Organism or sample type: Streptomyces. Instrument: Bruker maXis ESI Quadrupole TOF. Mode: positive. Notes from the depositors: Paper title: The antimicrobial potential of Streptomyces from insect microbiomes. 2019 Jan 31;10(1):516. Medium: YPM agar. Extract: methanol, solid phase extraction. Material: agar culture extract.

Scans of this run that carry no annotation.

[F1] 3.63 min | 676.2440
361.045:0.025
658.233:0.020
674.252:0.106
676.248:1.000

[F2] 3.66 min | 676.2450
674.252:0.080
676.246:1.000

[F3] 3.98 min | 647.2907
634.238:0.031
647.294:1.000

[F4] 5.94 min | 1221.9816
1221.989:1.000
1222.368:0.050

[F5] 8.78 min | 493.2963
154.050:0.038
221.127:0.036
267.130:0.304
268.136:0.051
334.208:0.096
380.215:1.000
381.217:0.132
493.297:0.550

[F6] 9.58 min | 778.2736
349.155:0.033
741.769:0.045
742.270:0.045
742.772:0.029
764.781:0.030
769.772:0.038
775.270:0.126
775.770:0.114
776.273:0.061
778.278:1.000

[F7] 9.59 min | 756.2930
157.067:0.317
270.076:0.145
288.086:0.269
335.139:0.377
341.112:0.154
349.154:1.000
350.158:0.159
366.180:0.811
367.185:0.229
394.176:0.464

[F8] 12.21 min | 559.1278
207.033:0.054
223.064:0.054
266.999:0.059
268.000:0.041
281.051:0.054
282.052:0.034
355.069:0.049
356.070:0.058
357.068:0.053
559.130:1.000

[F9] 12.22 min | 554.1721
207.033:0.606
223.064:0.603
224.065:0.109
266.999:0.802
267.999:0.161
281.051:0.710
282.051:0.177
355.069:1.000
356.069:0.306
357.067:0.144

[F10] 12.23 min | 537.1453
200.953:0.137
207.033:0.524
208.032:0.133
223.064:0.377
266.998:1.000
268.001:0.250
281.051:0.619
285.011:0.165
355.069:0.545
356.069:0.148

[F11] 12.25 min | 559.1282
207.033:0.056
223.065:0.057
267.000:0.066
267.999:0.041
281.051:0.055
282.051:0.046
355.069:0.044
356.069:0.055
357.067:0.051
559.130:1.000

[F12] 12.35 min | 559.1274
207.033:0.105
208.033:0.067
223.065:0.141
267.000:0.121
267.999:0.068
268.998:0.074
281.051:0.078
282.050:0.074
356.070:0.108
559.129:1.000
